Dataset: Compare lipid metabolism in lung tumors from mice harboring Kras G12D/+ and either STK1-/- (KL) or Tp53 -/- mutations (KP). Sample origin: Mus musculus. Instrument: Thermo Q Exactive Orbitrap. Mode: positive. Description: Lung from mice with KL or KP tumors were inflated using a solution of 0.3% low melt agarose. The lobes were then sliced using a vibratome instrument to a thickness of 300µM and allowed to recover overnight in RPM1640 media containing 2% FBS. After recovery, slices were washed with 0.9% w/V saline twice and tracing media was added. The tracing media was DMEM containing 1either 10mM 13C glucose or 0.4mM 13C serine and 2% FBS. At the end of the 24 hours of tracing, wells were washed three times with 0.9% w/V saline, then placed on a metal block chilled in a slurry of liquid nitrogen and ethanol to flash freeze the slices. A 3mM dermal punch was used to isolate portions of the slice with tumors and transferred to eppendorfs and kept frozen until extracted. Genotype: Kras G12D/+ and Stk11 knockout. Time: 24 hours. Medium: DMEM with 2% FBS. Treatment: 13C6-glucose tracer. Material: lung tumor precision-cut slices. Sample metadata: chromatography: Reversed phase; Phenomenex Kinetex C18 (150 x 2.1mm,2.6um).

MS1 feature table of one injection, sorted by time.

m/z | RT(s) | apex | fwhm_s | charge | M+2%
1136.803 | 797 | 9.8e5 | 4 | 1 | -
673.591 | 797 | 9.1e5 | 16 | - | -
848.616 | 798 | 5.3e6 | 6 | 1 | 18
563.503 | 798 | 4.3e6 | 5 | 1 | -
766.655 | 798 | 1.5e6 | 5 | 1 | -
621.485 | 798 | 1.1e6 | 4 | - | -
619.529 | 799 | 8.6e6 | 6 | 1 | -
641.511 | 799 | 6.0e6 | 5 | 1 | -
566.514 | 799 | 1.4e6 | 5 | - | -
622.540 | 799 | 2.4e6 | 6 | 1 | -
644.521 | 799 | 1.5e6 | 5 | 1 | -
632.597 | 799 | 9.0e5 | 6 | - | -
890.663 | 800 | 9.5e6 | 6 | 1 | 21
1074.774 | 800 | 3.4e6 | 5 | 1 | -
893.673 | 800 | 2.4e6 | 5 | 1 | -
846.638 | 800 | 2.2e6 | 8 | - | -
779.654 | 800 | 1.4e6 | 5 | 1 | 36
775.668 | 800 | 1.3e6 | 6 | - | -
828.647 | 800 | 1.1e6 | 16 | 1 | -
801.714 | 800 | 5.1e6 | 5 | 1 | 84
799.709 | 800 | 4.3e6 | 5 | 1 | -
689.582 | 800 | 3.5e6 | 7 | 1 | 30
805.729 | 800 | 3.5e6 | 5 | 1 | 85
797.701 | 800 | 3.5e6 | 5 | 1 | 22
809.743 | 800 | 3.2e6 | 5 | 1 | 99
692.625 | 800 | 2.5e6 | 13 | - | -
785.617 | 800 | 2.2e6 | 5 | 1 | -
735.599 | 800 | 2.2e6 | 5 | 1 | -
686.572 | 801 | 8.2e6 | 10 | 1 | 13
850.668 | 801 | 5.8e6 | 5 | 1 | -
801.685 | 801 | 4.6e6 | 5 | 1 | 19
793.688 | 801 | 2.9e6 | 5 | 1 | 80
798.690 | 801 | 1.7e6 | 5 | 1 | -
817.770 | 801 | 1.6e6 | 5 | - | -
1574.330 | 801 | 1.4e6 | 4 | 1 | 53
1276.354 | 801 | 1.2e6 | 12 | 1 | -
718.610 | 801 | 1.2e6 | 5 | 1 | -
816.764 | 801 | 1.0e6 | 4 | - | -
648.629 | 801 | 9.0e5 | 5 | - | -
810.682 | 801 | 9.0e6 | 5 | 1 | 10
792.670 | 801 | 2.0e6 | 5 | 1 | -
669.545 | 801 | 2.0e6 | 9 | - | -
819.774 | 801 | 1.2e6 | 4 | - | -
672.555 | 802 | 1.4e6 | 6 | 1 | -
631.548 | 802 | 1.2e6 | 6 | - | -
630.618 | 802 | 1.1e6 | 7 | 1 | -
651.534 | 802 | 9.5e5 | 13 | - | -
771.638 | 802 | 6.7e6 | 7 | 1 | 13
1587.314 | 802 | 1.1e6 | 5 | 1 | 63
668.560 | 802 | 8.7e5 | 4 | - | -
852.672 | 802 | 8.6e5 | 8 | - | -
1600.345 | 803 | 8.2e6 | 5 | 1 | 62
630.545 | 803 | 2.8e6 | 6 | - | -
837.764 | 803 | 1.6e6 | 15 | 1 | 98
1637.333 | 803 | 9.6e5 | 5 | 1 | -
1050.774 | 803 | 9.3e5 | 12 | - | -
819.703 | 804 | 6.4e6 | 15 | 1 | 61
818.700 | 804 | 5.1e6 | 14 | - | -
831.743 | 804 | 3.9e6 | 10 | 1 | 67
826.727 | 804 | 3.4e6 | 8 | - | -
576.571 | 804 | 3.1e6 | 6 | - | -
594.581 | 804 | 2.6e6 | 6 | 1 | 22
830.742 | 804 | 2.6e6 | 8 | - | -
830.606 | 804 | 2.5e6 | 7 | 1 | -
1593.267 | 804 | 1.9e6 | 5 | 1 | -
1631.378 | 804 | 1.2e6 | 5 | 1 | -
843.781 | 804 | 1.0e6 | 8 | - | -
1649.347 | 804 | 8.7e5 | 5 | - | -
845.793 | 804 | 8.6e5 | 9 | - | -
827.730 | 804 | 6.2e6 | 8 | 1 | 81
823.716 | 804 | 4.2e6 | 8 | 1 | -
824.746 | 804 | 2.6e6 | 7 | - | -
841.775 | 804 | 1.5e6 | 8 | - | -
846.704 | 804 | 1.1e6 | 6 | 1 | -
851.640 | 805 | 2.2e6 | 14 | - | -
832.659 | 805 | 9.8e5 | 9 | - | -
1635.421 | 805 | 9.5e5 | 4 | 1 | -
1630.374 | 805 | 2.7e6 | 5 | - | -
1547.244 | 805 | 1.1e6 | 7 | 1 | -
873.772 | 805 | 1.0e6 | 5 | - | -
1603.305 | 805 | 9.8e5 | 6 | 1 | 75
825.723 | 806 | 5.7e6 | 8 | - | -
823.743 | 806 | 8.9e6 | 8 | - | -
824.615 | 806 | 6.6e6 | 6 | 1 | 18
618.545 | 806 | 4.4e6 | 6 | 1 | 13
852.646 | 806 | 1.7e6 | 12 | - | -
577.574 | 806 | 1.4e6 | 7 | - | -
1026.774 | 806 | 1.2e6 | 7 | 1 | -
848.651 | 807 | 6.6e6 | 8 | 1 | -
756.590 | 807 | 4.1e6 | 16 | 1 | -
793.644 | 807 | 2.8e6 | 7 | 1 | -
822.715 | 807 | 1.4e6 | 9 | - | -
884.796 | 808 | 1.6e6 | 15 | - | -
626.635 | 808 | 1.0e6 | 5 | - | -
807.610 | 808 | 3.8e6 | 9 | - | -
608.625 | 808 | 9.5e5 | 3 | - | -
869.673 | 809 | 5.5e6 | 7 | 1 | 30
629.648 | 810 | 1.2e6 | 5 | - | -
882.790 | 810 | 7.9e6 | 16 | - | -
782.606 | 810 | 6.8e6 | 8 | - | -
601.590 | 810 | 5.9e6 | 5 | 1 | -
594.505 | 810 | 5.8e6 | 5 | - | -
599.584 | 810 | 5.3e6 | 5 | 1 | -
572.524 | 810 | 4.2e6 | 6 | 1 | -
613.631 | 810 | 3.1e6 | 6 | 1 | -
609.617 | 810 | 2.8e6 | 5 | 1 | -
875.672 | 810 | 2.3e6 | 6 | - | -
595.570 | 810 | 1.9e6 | 5 | - | -
644.562 | 810 | 1.7e6 | 5 | - | -
907.793 | 810 | 1.4e6 | 18 | - | -
624.556 | 810 | 1.4e6 | 8 | 1 | -
885.801 | 810 | 1.3e6 | 13 | 1 | -
614.571 | 810 | 1.2e6 | 5 | - | -
594.567 | 810 | 1.0e6 | 5 | - | -
649.608 | 810 | 9.6e5 | 4 | - | -
569.514 | 811 | 7.9e6 | 6 | 1 | 11
806.607 | 811 | 7.8e6 | 8 | - | -
562.540 | 811 | 7.0e6 | 5 | - | -
570.567 | 811 | 6.1e6 | 5 | 1 | -
580.600 | 811 | 5.8e6 | 5 | 1 | -
563.543 | 811 | 5.0e6 | 5 | - | -
603.598 | 811 | 4.9e6 | 5 | 1 | 59
582.607 | 811 | 3.8e6 | 5 | 1 | -
561.536 | 811 | 3.5e6 | 5 | - | -
572.574 | 811 | 3.4e6 | 5 | - | -
597.577 | 811 | 3.2e6 | 5 | - | -
598.580 | 811 | 2.8e6 | 5 | - | -
615.637 | 811 | 2.8e6 | 5 | 1 | -
558.526 | 811 | 2.2e6 | 5 | - | -
607.469 | 811 | 2.0e6 | 4 | 1 | -
584.614 | 811 | 1.6e6 | 6 | - | -
607.611 | 811 | 1.5e6 | 5 | 1 | -
1163.013 | 811 | 1.5e6 | 3 | - | -
808.612 | 811 | 1.1e6 | 8 | - | -
619.651 | 811 | 1.0e6 | 5 | - | -
600.519 | 811 | 9.7e5 | 5 | - | -
591.495 | 811 | 8.7e6 | 5 | 1 | 12
578.594 | 811 | 7.7e6 | 5 | 1 | -
565.550 | 811 | 6.9e6 | 5 | - | -
576.587 | 811 | 5.9e6 | 5 | 1 | -
559.530 | 811 | 2.3e6 | 5 | - | -
573.577 | 811 | 2.3e6 | 5 | - | -
617.644 | 811 | 2.1e6 | 5 | - | -
574.580 | 812 | 5.1e6 | 5 | 1 | -
874.669 | 812 | 4.7e6 | 8 | - | -
774.601 | 812 | 4.0e6 | 9 | 1 | -
560.533 | 812 | 3.9e6 | 5 | - | -
783.609 | 812 | 3.6e6 | 9 | 1 | -
611.624 | 812 | 2.9e6 | 6 | 1 | -
595.509 | 812 | 1.9e6 | 5 | - | -
596.574 | 812 | 1.6e6 | 6 | - | -
593.563 | 812 | 1.4e6 | 6 | - | -
589.519 | 812 | 1.4e6 | 8 | 1 | -
610.479 | 812 | 1.0e6 | 4 | - | -
606.545 | 812 | 9.9e5 | 4 | - | -
1629.324 | 812 | 9.9e5 | 6 | - | -
883.794 | 812 | 5.0e6 | 14 | - | -
509.493 | 813 | 7.1e6 | 5 | 1 | -
527.503 | 813 | 4.4e6 | 5 | 1 | -
834.754 | 813 | 1.5e6 | 16 | - | -
758.605 | 813 | 1.5e6 | 8 | - | -
830.693 | 813 | 1.0e6 | 6 | - | -
846.636 | 813 | 8.9e5 | 6 | - | -
544.530 | 813 | 2.5e6 | 4 | 1 | -
1630.328 | 814 | 1.1e6 | 7 | - | -
874.779 | 814 | 1.1e6 | 7 | - | -
800.653 | 814 | 9.6e6 | 12 | 1 | 16
901.727 | 814 | 2.3e6 | 14 | 1 | -
730.351 | 814 | 2.2e6 | 5 | 1 | -
645.544 | 814 | 1.9e6 | 6 | 1 | -
806.761 | 814 | 1.9e6 | 15 | 1 | -
787.605 | 814 | 1.4e6 | 29 | - | -
819.657 | 815 | 8.8e6 | 9 | 1 | 45
568.529 | 815 | 2.0e6 | 6 | - | -
956.739 | 815 | 1.2e6 | 5 | - | -
832.699 | 815 | 1.1e6 | 18 | - | -
974.750 | 816 | 7.8e6 | 5 | 1 | 25
906.791 | 816 | 2.0e6 | 20 | - | -
1050.773 | 816 | 1.4e6 | 5 | 1 | -
836.728 | 816 | 1.3e6 | 4 | - | -
569.533 | 816 | 1.2e6 | 6 | - | -
862.686 | 816 | 1.2e6 | 8 | - | -
763.605 | 816 | 1.0e6 | 4 | - | -
579.582 | 816 | 9.2e5 | 5 | - | -
939.820 | 816 | 8.8e5 | 8 | - | -
800.616 | 816 | 5.0e6 | 8 | - | -
644.550 | 816 | 3.5e6 | 6 | - | -
834.713 | 816 | 2.5e6 | 9 | 1 | -
830.710 | 816 | 1.3e6 | 6 | 1 | -
996.733 | 816 | 8.7e5 | 2 | - | -
904.736 | 817 | 2.7e6 | 14 | 1 | -
935.816 | 817 | 1.2e6 | 18 | 1 | -
650.644 | 817 | 1.0e6 | 5 | - | -
654.545 | 817 | 1.5e6 | 8 | - | -
812.697 | 817 | 1.2e6 | 5 | - | -
647.500 | 818 | 9.5e6 | 6 | 1 | -
833.710 | 818 | 4.6e6 | 6 | - | -
833.241 | 818 | 3.2e6 | 5 | 1 | 30
801.620 | 818 | 2.5e6 | 8 | 1 | -
712.587 | 818 | 2.2e6 | 10 | - | -
861.681 | 818 | 1.8e6 | 6 | - | -
663.474 | 818 | 1.6e6 | 4 | - | -
861.763 | 818 | 1.5e6 | 14 | - | -
848.615 | 818 | 1.4e6 | 7 | 1 | -
798.683 | 818 | 1.3e6 | 5 | - | -
583.539 | 818 | 9.0e5 | 8 | - | -
832.241 | 819 | 3.4e6 | 5 | - | -
596.533 | 819 | 3.3e6 | 5 | - | -
594.576 | 819 | 1.9e6 | 6 | - | -
807.745 | 819 | 1.6e6 | 5 | 1 | 69
632.615 | 819 | 1.3e6 | 6 | - | -
806.742 | 819 | 1.0e6 | 6 | - | -
632.561 | 819 | 9.1e5 | 8 | - | -
633.485 | 819 | 8.8e5 | 5 | - | -
596.597 | 819 | 4.8e6 | 5 | 1 | -
827.672 | 819 | 3.3e6 | 10 | - | -
794.701 | 819 | 1.7e6 | 8 | - | -
598.604 | 819 | 1.6e6 | 5 | - | -
832.621 | 819 | 1.1e6 | 5 | - | -
598.539 | 820 | 3.2e6 | 6 | 1 | -
625.599 | 820 | 2.1e6 | 5 | 1 | 94
801.723 | 820 | 1.9e6 | 5 | 1 | 108
795.705 | 820 | 1.6e6 | 6 | - | -
797.712 | 820 | 1.2e6 | 6 | - | -
1026.773 | 820 | 9.1e5 | 5 | 1 | -
595.529 | 821 | 6.9e6 | 6 | - | -
620.521 | 821 | 3.4e6 | 5 | 1 | -
592.569 | 821 | 2.4e6 | 5 | 1 | -
805.739 | 821 | 1.9e6 | 7 | - | -
859.727 | 821 | 1.5e6 | 13 | 1 | -
713.591 | 821 | 1.5e6 | 5 | - | -
610.592 | 821 | 1.5e6 | 5 | 1 | -
596.583 | 821 | 1.1e6 | 5 | - | -
1314.202 | 821 | 1.1e6 | 3 | 1 | -
667.527 | 821 | 1.1e6 | 6 | - | -
597.536 | 821 | 9.6e5 | 4 | - | -
617.511 | 821 | 7.5e6 | 6 | 1 | 11
890.663 | 821 | 6.8e6 | 7 | 1 | -
845.674 | 821 | 5.3e6 | 8 | - | -
590.563 | 821 | 2.4e6 | 5 | - | -
684.568 | 821 | 1.8e6 | 5 | 1 | -
648.555 | 821 | 1.6e6 | 6 | - | -
591.566 | 821 | 1.5e6 | 5 | - | -
623.593 | 821 | 1.4e6 | 5 | 1 | -
908.828 | 821 | 1.2e6 | 18 | - | -
828.673 | 821 | 1.0e6 | 8 | - | -
1504.357 | 821 | 9.8e5 | 6 | - | -
535.508 | 822 | 7.9e6 | 6 | 1 | -
570.545 | 822 | 7.1e6 | 5 | 1 | -
665.581 | 822 | 7.0e6 | 6 | 1 | 28
826.668 | 822 | 6.8e6 | 8 | - | -
891.811 | 822 | 6.8e6 | 26 | - | -
889.805 | 822 | 5.6e6 | 26 | - | -
793.698 | 822 | 3.9e6 | 7 | - | -
873.862 | 822 | 3.6e6 | 24 | - | -
588.556 | 822 | 1.8e6 | 5 | 1 | -
640.624 | 822 | 1.5e6 | 5 | - | -
799.718 | 822 | 1.5e6 | 7 | 1 | -
1003.777 | 822 | 1.3e6 | 6 | - | -
912.842 | 822 | 1.2e6 | 19 | - | -
1292.219 | 822 | 1.1e6 | 4 | - | -
916.856 | 822 | 1.1e6 | 25 | - | -
917.859 | 822 | 9.9e5 | 24 | 1 | -
811.759 | 822 | 8.6e5 | 7 | - | -
553.519 | 822 | 7.0e6 | 7 | 1 | -
874.631 | 822 | 2.6e6 | 5 | 1 | -
705.661 | 822 | 1.5e6 | 5 | - | -
900.685 | 823 | 1.7e6 | 7 | 1 | -
934.813 | 823 | 1.3e6 | 22 | - | -
811.718 | 823 | 8.8e5 | 8 | - | -
888.801 | 823 | 9.3e6 | 26 | - | -
910.835 | 823 | 1.4e6 | 4 | - | -
764.522 | 823 | 9.2e5 | 6 | - | -
825.734 | 824 | 2.9e6 | 8 | - | -
1002.773 | 824 | 2.1e6 | 6 | - | -
878.880 | 824 | 1.6e6 | 21 | - | -
831.695 | 824 | 1.5e6 | 9 | - | -
706.597 | 824 | 1.0e6 | 7 | - | -
837.682 | 824 | 8.7e6 | 7 | 1 | -
689.581 | 824 | 8.1e6 | 5 | 1 | 12
862.825 | 824 | 6.9e6 | 27 | - | -
623.501 | 824 | 6.5e6 | 8 | - | -
824.616 | 824 | 4.7e6 | 7 | 1 | -
827.740 | 824 | 4.1e6 | 7 | 1 | 89
1076.789 | 824 | 2.4e6 | 5 | 1 | 33
691.527 | 824 | 2.3e6 | 7 | 1 | -
835.767 | 824 | 1.4e6 | 8 | - | -
672.555 | 824 | 8.7e5 | 7 | - | -
917.682 | 825 | 5.0e6 | 8 | - | -
669.545 | 825 | 4.9e6 | 5 | 1 | -
892.815 | 825 | 4.2e6 | 27 | - | -
831.754 | 825 | 4.0e6 | 8 | 1 | 58
823.666 | 825 | 3.3e6 | 7 | 1 | -
823.726 | 825 | 2.7e6 | 7 | - | -
909.832 | 825 | 1.7e6 | 15 | - | -
862.767 | 825 | 9.0e5 | 14 | - | -
624.505 | 826 | 3.1e6 | 9 | - | -
705.568 | 826 | 1.3e6 | 6 | - | -
916.679 | 826 | 9.2e6 | 7 | - | -
665.490 | 826 | 8.3e6 | 5 | 1 | -
867.842 | 826 | 6.8e6 | 25 | - | -
668.561 | 826 | 6.5e6 | 6 | 1 | -
622.613 | 826 | 5.4e6 | 6 | 1 | 20
914.851 | 826 | 2.3e6 | 23 | 1 | -
826.737 | 826 | 1.9e6 | 9 | - | -
911.839 | 826 | 1.9e6 | 21 | - | -
918.684 | 826 | 1.9e6 | 7 | 1 | 33
824.730 | 826 | 1.5e6 | 8 | - | -
703.560 | 826 | 1.2e6 | 5 | - | -
1276.045 | 826 | 1.0e6 | 5 | 1 | -
1482.267 | 826 | 8.7e5 | 5 | 1 | -
933.810 | 827 | 3.5e6 | 21 | - | -
876.872 | 827 | 2.0e6 | 23 | - | -
801.622 | 827 | 1.5e6 | 5 | - | -
836.769 | 827 | 1.4e6 | 11 | - | -
1052.788 | 827 | 1.4e6 | 8 | 1 | -
962.757 | 827 | 1.3e6 | 6 | - | -
590.586 | 827 | 1.1e6 | 6 | - | -
608.598 | 827 | 9.2e5 | 6 | - | -
910.773 | 827 | 8.8e5 | 23 | - | -
842.737 | 827 | 8.6e5 | 4 | - | -
874.866 | 827 | 2.7e6 | 23 | - | -
890.809 | 827 | 2.6e6 | 22 | - | -
829.708 | 827 | 2.4e6 | 16 | 1 | -
913.844 | 827 | 1.7e6 | 16 | - | -
740.523 | 827 | 1.6e6 | 8 | 1 | -
763.606 | 827 | 1.4e6 | 6 | - | -
668.646 | 827 | 1.3e6 | 4 | - | -
878.759 | 827 | 1.1e6 | 18 | - | -
1485.278 | 827 | 9.9e5 | 8 | 1 | 55
843.792 | 827 | 8.6e5 | 5 | 1 | -
868.846 | 828 | 3.7e6 | 20 | - | -
877.876 | 828 | 3.1e6 | 21 | - | -
848.759 | 828 | 1.3e6 | 6 | - | -
660.614 | 828 | 9.1e5 | 12 | - | -
871.856 | 828 | 3.1e6 | 23 | 1 | -
893.818 | 828 | 1.5e6 | 26 | 1 | 52
810.681 | 828 | 1.4e6 | 7 | 1 | -
666.639 | 829 | 7.5e6 | 6 | 1 | -
864.707 | 829 | 2.9e6 | 12 | 1 | -
870.853 | 829 | 2.4e6 | 25 | - | -
879.882 | 829 | 2.2e6 | 24 | 1 | 53
915.727 | 829 | 1.6e6 | 10 | - | -
872.719 | 829 | 1.3e6 | 22 | - | -
622.549 | 829 | 1.1e6 | 10 | - | -
660.557 | 829 | 9.1e5 | 7 | - | -
902.808 | 829 | 9.2e6 | 24 | - | -
860.819 | 829 | 6.4e6 | 22 | - | -
906.821 | 829 | 6.2e6 | 23 | 1 | -
876.684 | 829 | 5.1e6 | 8 | 1 | 16
932.806 | 829 | 4.7e6 | 26 | - | -
874.725 | 829 | 2.4e6 | 26 | - | -
996.801 | 829 | 2.2e6 | 19 | - | -
849.765 | 829 | 2.2e6 | 18 | - | -
778.691 | 830 | 1.7e6 | 14 | - | -
756.552 | 830 | 9.0e5 | 18 | - | -
808.622 | 830 | 5.3e6 | 7 | 1 | -
826.633 | 830 | 4.3e6 | 7 | 1 | 19
875.869 | 830 | 3.6e6 | 21 | - | -
999.812 | 830 | 3.0e6 | 15 | - | -
905.758 | 830 | 1.7e6 | 11 | 1 | -
649.558 | 830 | 1.3e6 | 4 | - | -
859.815 | 831 | 8.0e6 | 24 | - | -
895.689 | 831 | 4.4e6 | 6 | 1 | 32
846.677 | 831 | 3.7e6 | 8 | 1 | 40
914.723 | 831 | 2.3e6 | 9 | - | -
885.730 | 831 | 1.3e6 | 14 | - | -
725.531 | 831 | 1.0e6 | 19 | - | -
840.575 | 831 | 9.4e5 | 15 | - | -
844.670 | 832 | 7.3e6 | 8 | - | -
855.741 | 832 | 5.2e6 | 23 | 1 | -
869.849 | 832 | 4.5e6 | 24 | - | -
908.767 | 832 | 2.4e6 | 13 | - | -
853.689 | 832 | 2.4e6 | 14 | - | -
1028.789 | 832 | 2.3e6 | 6 | 1 | -
712.587 | 832 | 2.1e6 | 6 | 1 | -
849.685 | 832 | 1.6e6 | 10 | - | -
997.805 | 832 | 1.6e6 | 18 | - | -
860.758 | 832 | 1.5e6 | 13 | - | -
673.632 | 832 | 1.3e6 | 7 | - | -
1686.548 | 832 | 1.0e6 | 13 | - | -
940.738 | 832 | 1.0e6 | 13 | - | -
911.778 | 832 | 9.9e5 | 21 | - | -
864.832 | 832 | 8.0e6 | 25 | - | -
667.527 | 832 | 7.2e6 | 5 | 1 | 11
772.273 | 832 | 3.0e6 | 4 | 1 | 37
648.555 | 832 | 2.6e6 | 5 | - | -
871.714 | 832 | 1.9e6 | 14 | - | -
654.617 | 832 | 1.8e6 | 6 | 1 | -
670.537 | 832 | 1.0e6 | 6 | - | -
683.501 | 832 | 8.7e5 | 3 | - | -
837.547 | 833 | 1.1e6 | 20 | - | -
672.629 | 833 | 2.6e6 | 6 | - | -
954.751 | 833 | 2.0e6 | 14 | 1 | -
641.490 | 833 | 1.4e6 | 5 | - | -
585.524 | 834 | 8.9e6 | 5 | 1 | -
852.684 | 834 | 4.6e6 | 14 | - | -
857.747 | 834 | 1.5e6 | 10 | - | -
675.532 | 834 | 1.4e6 | 5 | 1 | -
998.807 | 834 | 9.2e5 | 19 | - | -
